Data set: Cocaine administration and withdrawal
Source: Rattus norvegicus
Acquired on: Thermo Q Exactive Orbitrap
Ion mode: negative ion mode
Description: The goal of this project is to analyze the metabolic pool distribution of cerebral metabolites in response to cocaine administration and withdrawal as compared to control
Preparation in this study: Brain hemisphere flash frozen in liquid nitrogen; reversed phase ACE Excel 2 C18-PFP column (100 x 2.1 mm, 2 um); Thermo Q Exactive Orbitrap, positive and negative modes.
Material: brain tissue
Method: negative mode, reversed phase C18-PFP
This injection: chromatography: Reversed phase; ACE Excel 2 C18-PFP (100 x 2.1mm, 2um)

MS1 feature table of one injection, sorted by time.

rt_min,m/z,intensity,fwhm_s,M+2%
3.36,405.3,6.4e3,3,-
3.36,936.9,5.6e3,10,-
3.37,304.1,1.9e4,2,8
3.37,868.6,1.0e4,3,-
3.37,493.4,5.8e3,3,-
3.38,350.2,2.4e4,2,-
3.38,553.3,7.3e3,1,-
3.38,369.2,7.0e3,3,-
3.38,372.2,6.8e3,3,-
3.38,359.3,5.8e3,3,-
3.38,796.6,1.3e4,3,-
3.38,899.5,6.1e3,2,-
3.39,431.3,2.5e4,2,12
3.39,796.9,2.0e4,2,-
3.39,292.1,1.3e4,2,-
3.39,213.1,7.6e3,3,-
3.40,190.0,3.1e4,2,-
3.40,460.3,1.5e4,2,-
3.41,935.3,3.8e4,4,-
3.41,931.3,1.4e4,5,-
3.41,322.3,1.2e4,2,-
3.41,966.7,8.9e3,2,-
3.41,957.3,8.4e3,5,-
3.42,488.3,1.0e4,2,-
3.42,946.5,1.0e4,4,-
3.42,605.1,1.0e4,3,-
3.42,887.3,6.0e3,4,-
3.43,946.1,8.1e3,3,-
3.44,752.4,1.5e4,2,15
3.44,818.6,1.2e4,2,-
3.45,774.1,1.8e4,3,-
3.45,324.2,1.6e4,2,-
3.45,281.2,1.5e4,2,-
3.45,783.7,9.8e3,4,-
3.45,996.5,7.9e3,3,-
3.45,966.4,7.1e3,4,-
3.46,866.6,2.6e4,3,-
3.46,896.6,2.2e4,3,-
3.46,783.1,1.5e4,4,-
3.46,993.7,1.4e4,2,-
3.46,634.6,1.2e4,3,-
3.46,906.5,9.7e3,4,-
3.46,979.3,8.6e3,6,-
3.46,996.0,8.5e3,3,-
3.46,989.3,7.4e3,5,-
3.47,906.1,2.6e4,3,-
3.47,925.5,1.8e4,3,21
3.47,381.3,1.5e4,2,-
3.47,978.7,1.5e4,2,-
3.47,659.7,1.5e4,2,-
3.47,938.1,1.2e4,3,-
3.47,989.7,1.0e4,4,-
3.47,955.6,1.0e4,2,-
3.47,961.4,8.8e3,2,-
3.47,944.6,7.8e3,2,-
3.47,825.5,7.3e3,4,-
3.47,824.9,3.5e4,2,-
3.47,862.0,1.2e4,4,-
3.47,861.4,1.0e4,2,-
3.47,947.7,7.3e3,2,-
3.47,924.9,7.3e3,3,-
3.48,792.1,1.6e4,3,-
3.48,907.7,6.5e3,3,-
3.48,443.4,5.9e3,1,-
3.48,610.7,5.7e3,2,-
3.49,594.1,1.2e4,2,-
3.49,386.4,7.5e3,3,-
3.49,973.0,6.9e3,3,-
3.50,995.6,6.8e3,2,-
3.51,801.6,1.0e4,3,28
3.51,759.2,9.3e3,2,-
3.51,328.3,7.3e3,3,-
3.51,239.1,6.6e3,4,-
3.52,195.1,1.0e4,3,-
3.52,323.3,6.8e3,2,-
3.53,873.2,1.2e4,2,-
3.54,964.9,3.0e4,4,-
3.54,849.3,2.2e4,3,-
3.54,708.5,1.2e4,2,-
3.54,415.3,8.0e3,2,-
3.55,619.1,3.5e4,2,-
3.55,377.2,1.4e4,3,-
3.55,375.1,1.2e4,2,-
3.55,207.1,5.9e3,2,-
3.55,654.3,6.6e3,3,-
3.55,431.4,5.9e3,2,-
3.56,900.8,7.4e3,2,-
3.56,996.1,6.4e3,2,-
3.57,159.1,6.0e3,2,-
3.59,598.3,3.5e4,2,-
3.59,997.5,1.8e4,2,-
3.59,755.7,1.1e4,2,-
3.59,903.0,5.9e3,3,-
3.60,892.1,1.1e4,2,-
3.60,375.1,7.7e3,2,-
3.60,372.3,5.7e3,2,-
3.60,798.2,8.7e3,3,-
3.61,488.3,5.6e3,4,-
3.62,527.1,2.6e4,2,10
3.62,487.4,2.4e4,2,28
3.62,457.2,1.5e4,2,18
3.62,909.0,9.5e3,2,-
3.62,473.4,9.0e3,2,-
3.63,858.0,8.8e3,2,-
3.63,885.5,7.6e3,2,-
3.63,865.3,7.5e3,4,-
3.63,886.2,6.0e3,3,-
3.63,990.9,5.8e3,4,-
3.64,995.5,9.9e3,2,-
3.64,935.2,6.5e3,2,-
3.65,794.8,2.7e4,3,-
3.65,568.5,7.2e3,2,-
3.65,816.2,6.6e3,2,-
3.65,900.1,6.4e3,3,-
3.66,806.2,8.4e3,3,-
3.66,356.3,7.7e3,2,-
3.67,410.3,3.7e4,3,7
3.67,828.2,9.1e3,3,-
3.67,942.7,8.2e3,3,-
3.67,336.2,6.7e3,2,-
3.67,662.7,6.2e3,2,-
3.68,856.9,1.9e4,3,-
3.68,984.8,1.2e4,2,-
3.68,899.1,5.6e3,5,-
3.68,956.0,5.6e3,3,-
3.69,898.5,1.6e4,2,-
3.69,926.6,1.0e4,3,-
3.69,903.5,8.2e3,2,-
3.69,889.0,6.8e3,3,-
3.69,937.6,6.2e3,5,-
3.69,221.1,5.8e3,4,-
3.69,916.2,1.9e4,3,-
3.69,915.5,1.8e4,3,-
3.69,428.3,1.1e4,5,-
3.69,831.1,6.4e3,3,-
3.69,896.6,5.6e3,4,-
3.70,405.3,1.2e4,3,-
3.70,944.7,1.1e4,3,20
3.70,955.6,8.0e3,3,-
3.70,243.2,6.4e3,6,-
3.70,938.1,6.0e3,4,-
3.71,143.1,1.9e4,5,-
3.71,486.3,6.3e3,3,-
3.72,726.8,3.4e4,2,-
3.72,969.6,1.4e4,3,-
3.72,581.3,1.1e4,2,-
3.72,969.1,1.1e4,5,-
3.72,853.2,9.8e3,3,-
3.72,430.4,6.4e3,6,-
3.72,345.3,6.0e3,2,-
3.72,486.5,5.9e3,4,-
3.73,881.7,1.5e4,3,-
3.73,621.8,1.3e4,2,-
3.73,745.1,1.2e4,2,-
3.73,406.3,5.8e3,3,-
3.73,777.5,3.3e4,2,-
3.73,881.4,1.4e4,4,-
3.73,993.9,9.3e3,2,-
3.74,806.1,1.8e4,2,-
3.74,879.2,8.4e3,2,-
3.74,704.8,6.0e3,1,-
3.75,806.7,1.0e4,3,-
3.75,589.4,7.5e3,2,-
3.75,720.4,6.3e3,2,-
3.76,601.1,9.8e3,2,-
3.76,905.4,9.2e3,3,-
3.77,755.2,1.8e4,2,-
3.77,947.8,6.2e3,3,-
3.77,906.0,5.7e3,4,-
3.78,241.1,2.0e4,2,-
3.78,751.7,1.6e4,3,-
3.78,250.9,6.1e3,5,-
3.79,830.9,2.2e4,4,-
3.79,642.1,8.6e3,3,-
3.79,850.4,6.3e3,3,-
3.80,330.2,7.5e3,2,-
3.81,780.1,1.4e4,3,-
3.81,228.9,6.0e3,12,-
3.81,589.3,5.7e3,2,-
3.82,820.2,3.5e4,2,-
3.82,969.2,1.9e4,2,17
3.82,891.6,5.9e3,4,-
3.82,764.4,8.4e3,2,-
3.82,657.7,8.3e3,3,-
3.82,936.3,5.6e3,4,-
3.83,479.3,5.8e3,5,-
3.84,887.9,3.0e4,2,-
3.84,657.4,1.3e4,3,-
3.84,532.4,1.2e4,2,-
3.84,666.4,8.4e3,4,-
3.85,698.2,2.4e4,2,-
3.85,281.2,1.7e4,3,-
3.85,931.3,1.3e4,2,-
3.85,601.4,1.3e4,3,-
3.85,821.6,7.3e3,2,-
3.86,987.7,3.2e4,5,-
3.86,708.2,1.4e4,3,-
3.86,494.3,8.9e3,2,-
3.86,249.0,8.0e3,3,-
3.86,558.4,7.7e3,3,-
3.86,637.3,5.8e3,4,-
3.87,987.9,2.4e4,4,-
3.87,998.7,2.4e4,2,-
3.87,364.2,1.9e4,3,-
3.88,749.0,2.3e4,3,-
3.88,744.7,1.7e4,3,-
3.88,763.0,1.4e4,3,-
3.88,599.1,1.1e4,3,-
3.88,940.7,7.4e3,2,-
3.88,363.2,6.7e3,2,-
3.88,860.3,5.6e3,2,-
3.88,762.3,1.9e4,2,-
3.88,650.4,1.7e4,2,-
3.88,346.2,1.6e4,2,21
3.88,813.4,1.4e4,3,-
3.88,570.3,1.1e4,2,-
3.89,477.4,3.1e4,2,-
3.89,430.3,7.8e3,3,-
3.89,808.5,6.8e3,2,-
3.89,238.4,6.4e3,2,-
3.90,795.4,1.5e4,3,-
3.90,930.9,6.3e3,3,-
3.90,499.3,5.8e3,2,-
3.91,885.0,1.0e4,2,-
3.91,250.7,8.6e3,3,-
3.91,411.2,7.1e3,2,-
3.91,651.2,5.8e3,4,-
3.92,995.5,6.7e3,4,-
3.92,373.3,8.7e3,3,-
3.92,586.5,6.6e3,2,-
3.92,350.3,6.3e3,2,-
3.93,863.7,3.1e4,2,-
3.93,309.2,7.0e3,2,-
3.93,592.6,6.8e3,2,-
3.94,639.5,1.5e4,2,-
3.94,692.4,7.2e3,2,-
3.94,483.2,6.6e3,2,-
3.95,852.6,1.6e4,2,-
3.95,544.0,1.3e4,3,-
3.95,586.1,8.6e3,3,-
3.95,849.1,5.9e3,3,-
3.96,907.1,3.3e4,4,-
3.96,787.2,1.8e4,3,-
3.96,637.0,9.5e3,3,-
3.97,980.8,3.0e4,3,12
3.97,974.9,1.7e4,3,-
3.97,629.7,1.3e4,2,-
3.97,584.5,1.2e4,2,-
3.97,787.9,6.6e3,3,-
3.97,411.3,6.5e3,3,-
3.97,731.0,2.0e4,2,-
3.97,265.1,1.7e4,3,-
3.97,670.3,1.1e4,3,-
3.97,838.1,9.1e3,2,-
3.97,834.1,6.4e3,3,-
3.97,144.5,6.0e3,3,-
3.99,242.2,1.9e4,3,-
3.99,274.2,1.6e4,2,-
4.01,444.3,1.7e4,2,11
4.01,298.2,1.1e4,2,-
4.01,896.7,1.1e4,2,-
4.01,646.9,1.0e4,3,-
4.01,959.4,7.4e3,2,-
4.02,862.8,7.4e3,3,-
4.02,458.4,5.9e3,2,-
4.03,766.3,3.1e4,3,-
4.03,930.5,1.5e4,3,-
4.03,697.7,1.4e4,2,-
4.03,574.5,1.1e4,2,-
4.03,931.1,1.1e4,2,-
4.03,680.6,5.6e3,3,-
4.04,974.0,7.9e3,2,-
4.04,883.5,7.7e3,3,-
4.04,282.2,6.3e3,2,-
4.04,313.2,5.7e3,2,-
4.05,781.0,8.9e3,2,-
4.05,791.7,6.9e3,3,-
4.06,442.3,1.4e4,2,-
4.06,757.7,1.0e4,2,-
4.06,332.1,2.5e4,2,16
4.06,940.8,8.5e3,3,-
4.06,806.5,7.4e3,6,-
4.06,733.6,7.0e3,2,-
4.06,939.8,6.0e3,3,-
4.07,253.1,9.7e3,4,-
4.07,845.5,8.0e3,2,-
4.08,317.1,9.8e3,2,-
4.08,410.3,2.2e4,3,19
4.08,754.6,6.4e3,2,-
4.09,155.2,1.7e4,2,-
4.09,413.3,6.0e3,3,-
4.09,828.5,5.7e3,4,-
4.09,738.7,5.6e3,3,-
4.09,739.2,5.6e3,2,-
4.10,271.3,1.8e4,2,-
4.10,154.2,6.3e3,2,-
4.11,637.2,8.5e3,3,-
4.11,531.3,3.5e4,3,12
4.11,593.0,1.5e4,2,-
4.11,321.2,8.2e3,2,-
4.11,983.9,7.6e3,4,-
4.11,571.3,6.0e3,3,-
4.12,614.8,9.4e3,4,-
4.12,443.4,8.1e3,3,-
4.12,525.4,5.9e3,2,-
4.13,143.1,1.8e4,3,-
4.13,442.3,1.4e4,2,-
4.13,838.9,1.3e4,3,-
4.13,628.9,8.8e3,3,-
4.13,819.6,7.8e3,3,-
4.14,594.3,1.9e4,2,-
4.14,700.7,1.8e4,2,-
4.14,296.7,1.5e4,2,-
4.14,141.1,1.5e4,2,-
4.14,906.8,1.2e4,4,-
4.14,305.3,7.9e3,2,-
4.14,930.1,7.0e3,2,-
4.14,638.2,5.9e3,2,-
4.14,869.9,5.8e3,3,-
4.14,355.2,5.7e3,3,-
4.14,274.2,9.0e3,3,-
4.14,294.2,7.3e3,2,-
4.15,768.3,9.7e3,3,-
4.15,681.4,7.2e3,3,-
4.16,410.3,3.5e4,2,-
4.16,332.2,7.8e3,3,-
4.17,127.1,8.7e3,2,-
4.18,466.3,1.9e4,2,-
4.18,572.0,6.1e3,2,-
4.18,250.4,5.8e3,4,-
4.18,589.4,1.1e4,2,18
4.19,314.3,8.2e3,2,-
4.19,528.5,7.8e3,3,-
4.20,493.4,7.9e3,4,-
4.20,235.2,6.7e3,3,-
4.21,471.4,2.6e4,3,-
4.21,257.2,6.9e3,5,-
4.22,385.1,1.8e4,2,-
4.22,257.3,7.6e3,4,-
4.22,468.3,8.4e3,2,-
4.23,307.2,9.9e3,1,-
4.24,872.0,1.1e4,2,-
4.24,206.9,7.2e3,3,-
4.24,297.3,6.8e3,2,-
4.25,436.3,9.2e3,2,-
4.25,224.2,1.1e4,2,-
4.26,602.8,2.6e4,2,-
4.26,395.3,2.0e4,2,-
4.26,413.2,1.6e4,2,-
4.26,676.5,7.1e3,2,-
4.28,357.3,2.5e4,2,-
4.29,281.1,2.5e4,3,-
4.29,431.3,1.1e4,2,-
4.29,986.8,1.0e4,2,-
4.29,356.6,6.8e3,18,-
4.31,549.5,3.4e4,2,12
4.31,571.4,7.9e3,1,-
4.32,347.3,1.4e4,1,-
4.32,471.4,1.3e4,2,-
4.32,334.7,5.9e3,6,-
4.33,299.2,8.1e3,3,-
4.33,487.3,1.2e4,2,-
4.34,314.1,1.3e4,2,-
4.35,410.3,1.6e4,4,-
4.35,423.3,1.5e4,3,-
4.35,414.4,1.3e4,3,-
4.36,227.2,1.1e4,6,-
4.36,360.2,5.7e3,3,-
4.36,745.1,1.8e4,2,-
4.37,226.2,1.7e4,2,-
4.37,252.1,1.2e4,3,-
4.37,351.2,1.1e4,2,-
4.37,342.1,6.7e3,4,-
4.37,329.3,5.6e3,8,-
4.38,242.2,1.3e4,2,-
4.39,228.4,6.5e3,3,-
4.40,206.2,1.0e4,2,-
4.40,390.2,6.3e3,2,-
4.40,307.2,3.9e4,2,-
4.40,391.0,2.0e4,2,-
4.40,413.2,1.3e4,2,-
4.40,945.4,6.8e3,1,-
4.40,497.1,5.7e3,3,-
4.41,331.2,2.9e4,2,-
4.42,297.3,1.4e4,2,-
4.42,346.1,1.0e4,2,-
4.43,395.3,1.0e4,2,-
4.43,955.4,9.6e3,2,-
4.43,350.2,8.6e3,2,-
4.44,875.2,6.3e3,3,-
4.45,808.7,7.9e3,2,-
4.46,493.3,3.2e4,2,-
4.46,235.2,2.3e4,2,-
4.46,304.2,1.3e4,2,18
4.46,466.3,1.2e4,2,-
4.46,187.1,8.3e3,2,-
4.46,154.2,5.8e3,2,-
4.47,599.0,6.5e3,2,-
4.47,338.2,7.9e3,2,-
4.47,239.2,6.3e3,3,-
